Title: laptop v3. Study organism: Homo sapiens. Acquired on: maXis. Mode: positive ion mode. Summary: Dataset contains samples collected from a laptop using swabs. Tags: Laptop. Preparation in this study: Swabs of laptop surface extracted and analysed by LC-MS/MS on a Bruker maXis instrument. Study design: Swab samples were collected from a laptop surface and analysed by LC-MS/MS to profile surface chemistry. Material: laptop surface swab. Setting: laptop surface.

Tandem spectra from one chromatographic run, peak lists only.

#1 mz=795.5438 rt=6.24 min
(95.047, 7) | (119.055, 7) | (121.100, 6) | (137.128, 10) | (159.120, 9) | (173.093, 10) | (179.108, 8) | (205.126, 7) | (222.188, 7) | (233.125, 6) | (247.111, 6) | (253.158, 6) | (258.819, 7) | (311.226, 7) | (327.084, 6) | (389.184, 10) | (395.276, 7) | (404.250, 8) | (453.330, 10) | (455.318, 8) | (467.236, 8) | (491.331, 9) | (499.374, 9) | (501.316, 6) | (511.919, 7) | (552.403, 7) | (649.391, 7) | (765.069, 8) | (769.228, 7) | (791.482, 7) | (791.524, 7) | (792.459, 11) | (792.510, 16) | (793.467, 13) | (793.522, 17) | (795.543, 999)

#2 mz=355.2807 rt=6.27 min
(91.055, 113) | (95.092, 88) | (98.970, 77) | (105.065, 96) | (119.085, 102) | (120.902, 75) | (133.095, 159) | (137.099, 88) | (142.074, 96) | (148.117, 98) | (151.107, 75) | (153.059, 104) | (159.115, 88) | (161.133, 113) | (166.067, 100) | (171.097, 79) | (177.079, 111) | (190.875, 71) | (193.159, 96) | (208.108, 88) | (215.090, 115) | (227.054, 83) | (234.820, 92) | (237.151, 75) | (238.126, 119) | (240.183, 71) | (247.036, 71) | (255.210, 90) | (271.180, 71) | (288.114, 83) | (289.172, 77) | (298.250, 85) | (303.129, 67) | (327.255, 104) | (353.279, 88) | (355.281, 999)

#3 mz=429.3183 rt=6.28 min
(62.027, 10) | (99.083, 9) | (105.071, 8) | (107.086, 19) | (109.065, 9) | (109.098, 10) | (118.078, 10) | (127.036, 9) | (131.087, 9) | (133.110, 9) | (144.074, 8) | (152.120, 8) | (157.096, 9) | (169.092, 9) | (171.100, 10) | (172.954, 8) | (182.113, 11) | (189.159, 8) | (208.125, 9) | (212.100, 8) | (227.139, 9) | (230.194, 8) | (237.154, 11) | (259.164, 9) | (268.192, 9) | (276.197, 10) | (284.256, 8) | (313.168, 10) | (327.654, 10) | (340.069, 10) | (340.337, 10) | (342.001, 12) | (361.149, 11) | (379.214, 11) | (386.818, 10) | (429.318, 999)

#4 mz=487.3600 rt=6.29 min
(95.086, 9) | (107.084, 16) | (119.088, 8) | (121.061, 8) | (147.123, 8) | (157.105, 9) | (158.114, 8) | (159.119, 14) | (161.131, 14) | (175.150, 9) | (176.146, 14) | (205.126, 8) | (211.112, 10) | (213.103, 9) | (224.884, 9) | (229.127, 8) | (231.133, 11) | (239.091, 20) | (253.153, 9) | (260.906, 9) | (283.164, 9) | (289.148, 10) | (326.263, 9) | (377.122, 9) | (384.280, 10) | (415.262, 9) | (429.318, 9) | (430.333, 8) | (453.272, 9) | (453.778, 9) | (471.299, 9) | (471.331, 8) | (482.408, 9) | (485.286, 11) | (485.318, 15) | (487.360, 999)

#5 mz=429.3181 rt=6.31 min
(91.056, 19) | (97.066, 18) | (107.087, 18) | (118.067, 18) | (123.111, 21) | (131.088, 29) | (135.113, 18) | (142.079, 19) | (150.977, 18) | (159.118, 18) | (161.108, 23) | (161.130, 17) | (163.112, 20) | (167.092, 22) | (171.120, 22) | (173.135, 18) | (186.130, 18) | (220.909, 18) | (233.029, 18) | (233.105, 20) | (251.141, 18) | (255.172, 20) | (257.232, 18) | (289.118, 23) | (309.198, 20) | (324.337, 19) | (332.206, 19) | (347.250, 18) | (350.132, 19) | (359.145, 20) | (373.201, 20) | (376.462, 19) | (388.988, 20) | (389.839, 20) | (400.906, 23) | (429.318, 999)

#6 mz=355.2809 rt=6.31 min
(107.084, 62) | (128.964, 67) | (159.125, 78) | (160.133, 48) | (161.131, 81) | (169.126, 62) | (173.132, 53) | (174.120, 67) | (175.150, 36) | (178.014, 39) | (189.140, 66) | (198.096, 62) | (199.147, 73) | (207.758, 31) | (209.084, 61) | (215.073, 69) | (234.181, 59) | (236.173, 45) | (256.171, 55) | (263.162, 53) | (271.030, 52) | (284.166, 50) | (293.905, 41) | (301.291, 41) | (309.173, 41) | (325.151, 58) | (338.253, 59) | (353.003, 72) | (353.201, 50) | (353.227, 36) | (355.280, 999)

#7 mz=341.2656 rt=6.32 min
(59.992, 99) | (69.076, 74) | (91.050, 45) | (105.035, 78) | (108.079, 87) | (127.052, 58) | (139.968, 52) | (141.062, 69) | (145.022, 74) | (165.146, 100) | (170.996, 61) | (177.132, 73) | (192.014, 63) | (201.162, 86) | (214.193, 76) | (233.102, 39) | (241.066, 60) | (245.738, 56) | (248.947, 48) | (255.179, 73) | (277.077, 73) | (293.173, 56) | (293.217, 78) | (303.116, 54) | (308.167, 84) | (311.110, 43) | (326.303, 58) | (333.225, 82) | (337.277, 54) | (341.266, 999)

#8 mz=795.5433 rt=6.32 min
(161.092, 9) | (163.109, 19) | (171.096, 15) | (195.978, 8) | (225.113, 11) | (227.129, 10) | (259.251, 7) | (277.183, 7) | (302.707, 7) | (309.166, 11) | (314.183, 10) | (341.261, 18) | (355.282, 7) | (392.151, 7) | (394.214, 7) | (445.207, 8) | (451.238, 9) | (465.321, 10) | (475.344, 10) | (479.258, 10) | (503.188, 7) | (525.361, 11) | (526.360, 11) | (570.278, 8) | (608.385, 8) | (613.338, 13) | (657.641, 7) | (721.417, 8) | (721.453, 7) | (727.953, 7) | (757.476, 9) | (791.507, 14) | (792.462, 11) | (792.531, 7) | (793.499, 10) | (795.543, 999)

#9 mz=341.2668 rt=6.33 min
(97.088, 55) | (105.033, 224) | (105.071, 60) | (112.994, 63) | (127.014, 51) | (128.072, 44) | (131.048, 54) | (131.082, 40) | (132.954, 88) | (133.098, 45) | (145.058, 65) | (151.004, 63) | (154.082, 55) | (156.961, 45) | (158.114, 66) | (159.075, 49) | (161.963, 56) | (162.046, 54) | (168.997, 49) | (173.080, 39) | (174.083, 36) | (177.127, 68) | (228.129, 44) | (233.060, 58) | (245.072, 39) | (252.132, 38) | (257.937, 51) | (279.157, 61) | (293.204, 50) | (294.281, 46) | (319.770, 40) | (325.165, 38) | (330.910, 75) | (337.365, 40) | (339.154, 41) | (341.266, 999)

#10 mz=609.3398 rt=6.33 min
(107.052, 12) | (131.082, 11) | (133.107, 11) | (142.056, 12) | (143.105, 11) | (151.121, 13) | (171.127, 12) | (175.151, 12) | (177.131, 13) | (181.104, 16) | (189.094, 12) | (191.104, 20) | (209.098, 18) | (243.139, 13) | (251.135, 32) | (268.040, 13) | (269.149, 28) | (277.087, 12) | (277.210, 16) | (296.156, 13) | (307.250, 12) | (309.209, 14) | (319.188, 22) | (325.202, 32) | (341.268, 12) | (373.198, 15) | (438.228, 12) | (473.291, 12) | (493.299, 12) | (553.349, 12) | (606.407, 16) | (607.351, 24) | (607.366, 27) | (607.378, 29) | (607.404, 19) | (609.341, 999)

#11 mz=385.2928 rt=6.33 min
(84.929, 45) | (91.054, 37) | (107.048, 37) | (107.089, 30) | (109.026, 34) | (119.085, 41) | (138.996, 40) | (152.030, 55) | (153.070, 38) | (173.129, 26) | (185.096, 32) | (189.165, 72) | (207.022, 49) | (211.146, 27) | (213.179, 53) | (217.770, 42) | (222.135, 36) | (227.055, 32) | (230.149, 48) | (231.124, 32) | (241.183, 32) | (255.121, 33) | (255.166, 33) | (264.054, 40) | (279.210, 25) | (281.247, 41) | (286.060, 37) | (303.106, 39) | (321.114, 39) | (324.338, 47) | (324.775, 45) | (373.728, 45) | (382.396, 32) | (383.276, 38) | (383.407, 32) | (385.293, 999)

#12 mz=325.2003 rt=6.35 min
(65.973, 27) | (71.943, 43) | (105.075, 62) | (128.065, 63) | (129.026, 71) | (133.096, 49) | (143.017, 32) | (146.010, 50) | (149.134, 74) | (157.110, 69) | (161.111, 63) | (163.986, 52) | (165.092, 69) | (165.955, 57) | (171.079, 55) | (175.108, 71) | (183.019, 52) | (184.004, 48) | (201.168, 49) | (217.093, 42) | (231.118, 46) | (233.996, 45) | (238.124, 42) | (243.105, 38) | (251.829, 36) | (254.801, 64) | (267.204, 38) | (269.136, 205) | (269.990, 24) | (277.180, 43) | (287.221, 39) | (299.041, 53) | (307.146, 46) | (310.336, 34) | (325.198, 999)

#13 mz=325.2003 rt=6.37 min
(85.063, 80) | (91.052, 242) | (105.071, 93) | (108.845, 50) | (109.065, 67) | (109.096, 97) | (113.940, 80) | (137.055, 71) | (141.074, 142) | (142.080, 93) | (154.074, 58) | (157.013, 67) | (189.094, 91) | (192.111, 71) | (200.877, 67) | (201.137, 43) | (222.930, 50) | (224.045, 71) | (234.964, 130) | (243.133, 71) | (245.221, 73) | (253.185, 73) | (256.117, 69) | (267.080, 104) | (269.126, 104) | (269.161, 56) | (279.213, 84) | (291.239, 69) | (323.186, 50) | (323.250, 136) | (325.196, 999)

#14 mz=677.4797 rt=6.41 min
(70.081, 57) | (95.082, 91) | (108.095, 54) | (135.120, 60) | (141.090, 56) | (143.089, 79) | (153.089, 62) | (171.101, 59) | (174.104, 82) | (184.073, 84) | (227.132, 79) | (249.192, 53) | (295.155, 54) | (308.232, 68) | (333.199, 53) | (351.255, 151) | (352.252, 63) | (353.170, 75) | (355.281, 57) | (355.327, 55) | (356.291, 99) | (357.208, 93) | (361.201, 54) | (361.246, 62) | (376.240, 66) | (377.254, 71) | (391.267, 58) | (407.197, 54) | (410.183, 69) | (493.346, 82) | (494.351, 63) | (501.949, 56) | (622.242, 78) | (674.532, 54) | (675.435, 104) | (677.479, 999)

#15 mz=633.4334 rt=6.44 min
(108.052, 57) | (113.059, 63) | (135.079, 61) | (135.119, 96) | (137.096, 79) | (151.075, 60) | (165.098, 84) | (167.125, 57) | (169.098, 58) | (185.131, 105) | (189.161, 57) | (209.081, 57) | (215.118, 72) | (225.168, 64) | (236.124, 78) | (240.131, 62) | (247.734, 58) | (250.121, 57) | (266.142, 56) | (267.182, 58) | (289.142, 61) | (297.197, 64) | (317.170, 224) | (318.171, 118) | (322.235, 62) | (333.169, 90) | (333.205, 68) | (335.221, 92) | (343.217, 58) | (349.263, 61) | (355.270, 86) | (431.246, 60) | (513.376, 159) | (630.410, 87) | (631.415, 352) | (633.431, 999)

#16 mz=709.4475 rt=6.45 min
(107.087, 34) | (171.104, 37) | (184.077, 38) | (205.084, 39) | (211.098, 42) | (225.111, 35) | (227.125, 32) | (421.309, 32) | (437.225, 31) | (521.344, 66) | (525.324, 37) | (547.364, 32) | (706.441, 42) | (707.489, 999) | (709.452, 221)

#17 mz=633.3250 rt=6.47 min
(109.096, 165) | (121.096, 209) | (145.103, 146) | (147.082, 170) | (149.092, 204) | (167.091, 165) | (173.101, 146) | (210.135, 165) | (221.137, 160) | (221.179, 199) | (255.166, 146) | (261.110, 230) | (299.161, 146) | (311.249, 146) | (312.266, 144) | (317.172, 999) | (318.125, 186) | (333.240, 191) | (335.247, 330) | (337.237, 235) | (339.253, 144) | (345.242, 157) | (365.185, 141) | (375.227, 173) | (409.259, 160) | (423.337, 199) | (502.096, 152) | (513.375, 405) | (514.311, 149) | (514.378, 191) | (630.237, 275) | (630.379, 267) | (630.417, 173) | (631.237, 212) | (631.420, 343) | (633.324, 756)

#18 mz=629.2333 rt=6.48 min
(95.084, 136) | (105.032, 208) | (121.099, 138) | (145.100, 138) | (146.113, 145) | (149.131, 242) | (155.143, 125) | (165.093, 127) | (193.118, 187) | (211.163, 141) | (225.174, 136) | (241.154, 159) | (261.110, 531) | (262.114, 238) | (278.164, 143) | (279.223, 131) | (280.199, 175) | (284.172, 125) | (305.178, 136) | (353.245, 131) | (356.182, 141) | (368.205, 127) | (377.269, 129) | (404.338, 141) | (409.126, 526) | (410.120, 129) | (410.173, 125) | (461.358, 127) | (507.196, 328) | (514.361, 191) | (555.797, 127) | (567.342, 143) | (587.410, 159) | (627.401, 238) | (629.236, 999)

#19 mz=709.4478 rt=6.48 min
(67.891, 50) | (121.101, 51) | (153.097, 61) | (171.100, 67) | (172.098, 95) | (217.163, 57) | (221.105, 50) | (227.131, 54) | (237.163, 79) | (267.126, 49) | (295.228, 80) | (321.258, 53) | (341.134, 51) | (353.239, 74) | (381.195, 77) | (389.239, 54) | (398.160, 49) | (399.215, 68) | (415.239, 73) | (435.315, 71) | (439.228, 61) | (447.287, 54) | (449.333, 49) | (456.667, 54) | (481.202, 57) | (519.323, 63) | (521.252, 54) | (521.353, 86) | (522.358, 92) | (555.310, 49) | (640.392, 49) | (706.410, 81) | (706.482, 104) | (707.171, 50) | (707.491, 999) | (709.452, 580)

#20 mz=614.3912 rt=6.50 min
(92.948, 45) | (93.070, 44) | (135.119, 45) | (137.127, 51) | (144.077, 42) | (163.111, 43) | (165.121, 42) | (171.094, 43) | (197.098, 43) | (209.132, 63) | (229.169, 58) | (237.161, 46) | (275.202, 59) | (279.236, 61) | (295.189, 72) | (301.139, 47) | (333.193, 60) | (345.219, 44) | (353.232, 50) | (356.238, 43) | (407.287, 57) | (425.373, 43) | (426.319, 50) | (435.324, 61) | (439.346, 55) | (463.296, 62) | (477.279, 60) | (487.314, 44) | (557.367, 69) | (581.407, 60) | (594.375, 47) | (595.362, 57) | (610.879, 43) | (611.371, 114) | (612.417, 103) | (614.390, 999)

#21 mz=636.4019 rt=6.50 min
(116.081, 100) | (117.106, 105) | (139.083, 102) | (147.115, 103) | (157.088, 107) | (175.112, 130) | (177.126, 177) | (210.109, 102) | (229.162, 146) | (231.170, 164) | (267.156, 116) | (273.170, 130) | (283.259, 134) | (311.252, 214) | (317.174, 319) | (318.173, 189) | (319.194, 191) | (321.248, 210) | (325.196, 130) | (333.176, 111) | (338.191, 102) | (345.235, 146) | (349.143, 137) | (353.174, 127) | (361.239, 134) | (367.240, 127) | (377.222, 137) | (381.238, 116) | (407.378, 134) | (423.293, 123) | (435.324, 103) | (469.323, 134) | (633.321, 143) | (633.428, 999) | (634.426, 382) | (636.410, 915)

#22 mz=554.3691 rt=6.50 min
(107.085, 54) | (109.102, 81) | (118.092, 51) | (133.095, 50) | (145.122, 54) | (151.108, 50) | (163.111, 53) | (163.932, 53) | (171.100, 56) | (184.825, 52) | (187.108, 50) | (199.147, 72) | (207.031, 51) | (208.099, 56) | (221.211, 54) | (223.250, 52) | (225.114, 62) | (265.260, 51) | (270.130, 51) | (309.275, 66) | (337.288, 57) | (353.283, 85) | (365.232, 92) | (371.213, 50) | (389.329, 53) | (412.205, 62) | (438.377, 50) | (443.266, 50) | (472.447, 50) | (491.327, 136) | (493.333, 54) | (502.777, 54) | (549.859, 62) | (551.333, 784) | (552.339, 743) | (554.371, 999)

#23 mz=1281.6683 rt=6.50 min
(125.092, 131) | (136.118, 131) | (145.095, 129) | (173.100, 129) | (181.129, 154) | (184.098, 136) | (187.141, 164) | (189.140, 134) | (242.169, 134) | (269.076, 126) | (319.165, 136) | (325.122, 131) | (340.326, 139) | (371.248, 126) | (403.003, 126) | (421.261, 124) | (423.222, 124) | (452.229, 139) | (487.248, 144) | (491.294, 134) | (514.748, 129) | (536.825, 124) | (538.300, 136) | (562.309, 134) | (612.403, 126) | (623.372, 186) | (638.521, 126) | (648.671, 136) | (683.463, 126) | (723.384, 131) | (723.450, 188) | (757.065, 131) | (1017.524, 159) | (1065.654, 129) | (1279.783, 141) | (1281.672, 999)

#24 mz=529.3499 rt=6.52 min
(47.978, 298) | (105.069, 371) | (107.084, 298) | (119.085, 434) | (121.104, 457) | (133.100, 773) | (143.081, 298) | (147.114, 366) | (151.104, 375) | (161.138, 316) | (163.112, 746) | (171.121, 339) | (173.138, 493) | (175.147, 389) | (181.094, 407) | (187.109, 999) | (189.164, 972) | (199.145, 294) | (201.128, 316) | (205.124, 452) | (207.174, 307) | (211.151, 425) | (215.184, 312) | (219.135, 606) | (241.191, 298) | (249.181, 353) | (261.150, 511) | (390.224, 298) | (391.293, 497) | (451.308, 768) | (469.328, 705) | (511.341, 384) | (513.351, 330) | (527.338, 493) | (527.346, 420) | (527.378, 430)

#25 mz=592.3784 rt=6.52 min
(105.064, 35) | (144.075, 35) | (153.096, 36) | (161.090, 46) | (166.134, 39) | (176.117, 43) | (190.087, 36) | (219.134, 68) | (239.180, 37) | (251.065, 39) | (251.124, 103) | (264.163, 36) | (267.158, 46) | (281.135, 48) | (281.172, 36) | (283.157, 35) | (312.251, 39) | (339.289, 41) | (340.242, 37) | (346.124, 39) | (375.205, 35) | (394.311, 38) | (413.356, 35) | (477.318, 36) | (509.335, 36) | (543.466, 37) | (549.313, 49) | (550.941, 36) | (551.331, 545) | (552.336, 325) | (553.343, 67) | (588.867, 37) | (589.380, 159) | (590.298, 53) | (590.384, 140) | (592.377, 999)

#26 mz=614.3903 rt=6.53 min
(93.076, 150) | (105.071, 113) | (107.084, 181) | (155.107, 128) | (157.088, 115) | (158.965, 118) | (179.143, 122) | (181.134, 113) | (187.103, 150) | (201.122, 126) | (235.199, 111) | (248.103, 170) | (263.943, 111) | (306.964, 139) | (317.187, 120) | (325.191, 161) | (337.229, 113) | (355.291, 133) | (361.251, 124) | (374.331, 115) | (388.764, 124) | (393.239, 131) | (435.319, 183) | (439.371, 126) | (451.328, 141) | (455.355, 144) | (487.946, 122) | (571.341, 152) | (579.402, 170) | (611.154, 133) | (611.399, 226) | (611.631, 118) | (611.872, 115) | (612.386, 220) | (612.478, 144) | (614.385, 999)

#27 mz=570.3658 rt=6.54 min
(133.103, 24) | (135.136, 28) | (139.108, 23) | (145.101, 38) | (148.118, 23) | (166.091, 23) | (171.099, 32) | (172.100, 27) | (180.076, 26) | (185.098, 25) | (187.127, 23) | (189.159, 23) | (191.106, 24) | (239.088, 25) | (253.105, 43) | (270.199, 23) | (277.176, 25) | (308.729, 27) | (311.033, 23) | (325.195, 34) | (329.217, 24) | (335.225, 23) | (361.274, 32) | (371.218, 26) | (377.334, 23) | (409.307, 28) | (413.316, 24) | (503.344, 27) | (563.338, 24) | (567.271, 25) | (567.356, 52) | (567.365, 83) | (567.385, 86) | (568.370, 94) | (570.365, 999)

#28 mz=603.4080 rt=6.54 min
(73.016, 112) | (105.033, 179) | (111.038, 95) | (117.073, 95) | (123.080, 104) | (123.120, 104) | (133.103, 112) | (155.137, 99) | (157.093, 114) | (163.074, 166) | (163.103, 95) | (167.107, 99) | (188.119, 99) | (223.160, 162) | (261.151, 149) | (293.225, 116) | (298.247, 95) | (307.189, 237) | (319.208, 97) | (319.236, 106) | (321.115, 95) | (321.242, 142) | (329.179, 95) | (333.177, 153) | (358.179, 99) | (385.224, 104) | (417.320, 119) | (544.362, 116) | (570.372, 272) | (570.863, 278) | (576.420, 110) | (584.416, 97) | (585.364, 117) | (600.416, 97) | (601.362, 445) | (603.403, 999)

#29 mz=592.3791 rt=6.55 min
(107.101, 100) | (131.089, 91) | (149.129, 110) | (179.105, 91) | (183.131, 107) | (204.088, 91) | (246.228, 100) | (249.108, 98) | (255.212, 100) | (267.109, 110) | (275.206, 100) | (283.911, 98) | (311.151, 98) | (311.255, 196) | (312.259, 225) | (323.146, 112) | (325.222, 94) | (335.217, 101) | (337.258, 93) | (355.289, 140) | (359.218, 101) | (366.241, 93) | (389.221, 94) | (417.340, 112) | (530.367, 96) | (551.334, 905) | (551.399, 124) | (552.333, 290) | (553.348, 539) | (554.358, 224) | (565.350, 96) | (589.122, 112) | (589.369, 253) | (589.442, 197) | (590.390, 250) | (592.380, 999)

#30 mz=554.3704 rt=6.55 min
(103.992, 72) | (121.099, 99) | (168.106, 72) | (181.081, 91) | (262.128, 71) | (269.210, 77) | (272.171, 65) | (274.159, 71) | (291.272, 159) | (296.296, 68) | (298.144, 89) | (302.207, 124) | (329.190, 67) | (351.190, 67) | (356.268, 66) | (371.199, 102) | (378.189, 67) | (401.299, 66) | (433.266, 66) | (468.355, 71) | (488.312, 67) | (493.323, 85) | (496.349, 79) | (510.340, 68) | (511.375, 73) | (521.820, 66) | (535.334, 79) | (535.372, 104) | (537.326, 79) | (538.395, 71) | (551.340, 284) | (551.389, 102) | (551.400, 309) | (552.350, 132) | (552.475, 87) | (554.371, 999)

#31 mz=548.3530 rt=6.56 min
(107.084, 24) | (109.103, 35) | (119.087, 24) | (145.082, 21) | (147.086, 21) | (163.074, 25) | (165.094, 22) | (195.096, 21) | (197.132, 21) | (211.099, 23) | (223.076, 22) | (223.138, 30) | (227.126, 33) | (246.908, 24) | (249.146, 23) | (253.135, 30) | (261.114, 31) | (262.114, 33) | (277.173, 25) | (292.200, 22) | (293.176, 25) | (319.227, 23) | (322.221, 21) | (333.187, 21) | (345.168, 27) | (397.214, 25) | (425.340, 29) | (442.087, 21) | (479.332, 22) | (489.310, 24) | (491.324, 28) | (506.342, 26) | (540.342, 21) | (545.345, 215) | (546.350, 168) | (548.355, 999)

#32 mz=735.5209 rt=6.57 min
(107.047, 26) | (126.857, 26) | (145.062, 27) | (159.125, 39) | (161.131, 32) | (166.060, 26) | (171.105, 40) | (219.154, 26) | (227.125, 31) | (254.953, 27) | (323.143, 35) | (329.206, 28) | (365.147, 27) | (367.209, 41) | (379.198, 31) | (401.226, 34) | (403.203, 31) | (433.222, 28) | (435.213, 27) | (447.313, 40) | (457.373, 35) | (459.310, 33) | (503.306, 27) | (505.335, 27) | (530.311, 28) | (548.370, 43) | (551.337, 33) | (562.389, 32) | (676.846, 30) | (721.444, 31) | (727.135, 29) | (731.432, 33) | (732.479, 31) | (733.474, 122) | (733.800, 34) | (735.519, 999)

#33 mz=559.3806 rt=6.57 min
(119.082, 138) | (133.101, 195) | (137.136, 128) | (165.126, 180) | (177.092, 375) | (179.058, 123) | (183.102, 126) | (189.129, 123) | (191.184, 160) | (199.105, 123) | (203.107, 155) | (249.141, 316) | (253.254, 150) | (257.222, 123) | (259.138, 136) | (261.116, 123) | (267.153, 133) | (274.086, 131) | (277.143, 123) | (283.164, 187) | (301.184, 143) | (311.256, 180) | (320.235, 131) | (367.221, 126) | (385.248, 123) | (390.173, 128) | (417.283, 128) | (445.271, 133) | (445.298, 173) | (481.459, 136) | (526.345, 237) | (526.840, 225) | (557.336, 212) | (557.352, 313) | (557.409, 232) | (559.379, 999)

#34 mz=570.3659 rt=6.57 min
(125.096, 81) | (129.059, 90) | (137.131, 81) | (143.103, 97) | (147.040, 81) | (190.167, 103) | (203.184, 81) | (205.158, 86) | (211.105, 92) | (216.182, 80) | (231.177, 95) | (249.128, 101) | (253.179, 87) | (255.233, 83) | (273.193, 84) | (279.236, 104) | (299.127, 84) | (313.277, 100) | (315.658, 87) | (325.192, 80) | (357.241, 97) | (359.218, 104) | (368.716, 90) | (415.186, 86) | (484.426, 84) | (494.819, 81) | (507.347, 95) | (509.353, 92) | (537.830, 90) | (539.316, 95) | (545.833, 81) | (551.358, 97) | (555.858, 95) | (567.366, 173) | (568.388, 137) | (570.362, 999)

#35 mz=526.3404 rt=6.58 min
(75.873, 16) | (95.088, 18) | (107.089, 24) | (113.065, 18) | (119.090, 16) | (121.098, 17) | (147.079, 16) | (151.112, 24) | (163.114, 17) | (177.190, 17) | (181.124, 22) | (191.177, 23) | (209.110, 22) | (210.115, 16) | (211.120, 25) | (246.169, 18) | (262.185, 16) | (273.192, 16) | (335.213, 16) | (355.222, 22) | (385.240, 17) | (391.196, 19) | (413.159, 24) | (441.995, 21) | (451.328, 25) | (471.356, 23) | (494.262, 20) | (505.339, 26) | (507.335, 18) | (509.367, 20) | (523.315, 48) | (523.362, 33) | (524.285, 17) | (524.335, 26) | (524.364, 24) | (526.339, 999)

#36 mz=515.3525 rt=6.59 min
(109.064, 50) | (121.100, 58) | (139.055, 62) | (161.167, 52) | (163.124, 50) | (166.083, 51) | (171.103, 81) | (187.144, 79) | (190.100, 63) | (215.097, 51) | (219.181, 53) | (227.126, 83) | (239.091, 77) | (245.134, 86) | (246.141, 56) | (247.140, 56) | (251.129, 57) | (287.149, 60) | (288.157, 59) | (289.156, 70) | (297.067, 78) | (308.737, 52) | (311.205, 53) | (333.190, 88) | (369.309, 55) | (378.216, 55) | (398.285, 51) | (409.207, 50) | (455.304, 59) | (455.378, 51) | (498.345, 70) | (501.018, 53) | (502.502, 58) | (512.347, 71) | (513.338, 338) | (515.353, 999)

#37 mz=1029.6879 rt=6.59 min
(123.080, 103) | (128.029, 96) | (136.086, 102) | (161.098, 112) | (191.079, 93) | (191.106, 138) | (205.117, 109) | (205.190, 96) | (225.858, 98) | (247.062, 103) | (277.178, 133) | (289.193, 93) | (312.160, 90) | (336.172, 100) | (355.938, 96) | (367.179, 110) | (397.220, 93) | (407.210, 112) | (410.246, 95) | (433.306, 100) | (435.288, 167) | (468.329, 96) | (472.232, 110) | (491.256, 138) | (509.946, 96) | (513.230, 90) | (588.351, 100) | (593.392, 131) | (724.476, 107) | (759.482, 93) | (889.583, 95) | (1025.613, 127) | (1026.547, 95) | (1026.641, 157) | (1027.616, 176) | (1029.693, 999)

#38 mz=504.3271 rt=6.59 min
(90.972, 21) | (101.060, 16) | (102.078, 17) | (122.059, 19) | (122.107, 17) | (133.082, 16) | (157.050, 18) | (158.091, 19) | (176.112, 17) | (208.111, 17) | (217.199, 17) | (221.134, 16) | (223.087, 27) | (225.141, 17) | (232.132, 17) | (233.113, 38) | (233.154, 18) | (243.204, 17) | (251.123, 17) | (262.138, 20) | (265.141, 18) | (272.197, 19) | (329.161, 17) | (333.189, 20) | (360.190, 19) | (383.307, 21) | (445.275, 19) | (445.347, 17) | (446.320, 19) | (465.373, 19) | (501.348, 44) | (501.369, 38) | (501.588, 17) | (502.318, 23) | (502.387, 32) | (504.328, 999)

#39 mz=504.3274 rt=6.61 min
(153.020, 16) | (153.091, 18) | (163.119, 19) | (172.105, 16) | (201.123, 16) | (209.073, 18) | (215.123, 16) | (224.122, 16) | (225.110, 22) | (231.090, 16) | (233.117, 51) | (234.122, 19) | (235.126, 16) | (267.160, 16) | (273.181, 41) | (274.186, 30) | (278.165, 16) | (281.067, 16) | (289.102, 19) | (293.210, 42) | (295.227, 21) | (299.196, 17) | (300.277, 17) | (309.156, 17) | (319.241, 16) | (321.248, 21) | (396.349, 17) | (400.322, 19) | (415.260, 17) | (430.912, 16) | (433.314, 20) | (450.806, 19) | (501.326, 28) | (502.322, 36) | (502.370, 50) | (504.328, 999)

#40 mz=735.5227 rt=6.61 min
(48.942, 21) | (127.856, 21) | (137.059, 28) | (159.136, 19) | (183.194, 22) | (197.158, 20) | (211.094, 28) | (225.963, 19) | (227.128, 37) | (281.251, 23) | (295.153, 26) | (298.189, 23) | (353.226, 20) | (363.250, 19) | (365.139, 20) | (369.217, 25) | (371.257, 25) | (395.246, 24) | (417.225, 23) | (421.336, 24) | (437.208, 39) | (438.224, 23) | (440.232, 26) | (443.271, 20) | (451.131, 21) | (467.336, 30) | (483.355, 20) | (493.349, 28) | (533.285, 22) | (563.376, 27) | (717.467, 24) | (731.460, 27) | (731.500, 24) | (732.454, 22) | (733.462, 135) | (735.522, 999)
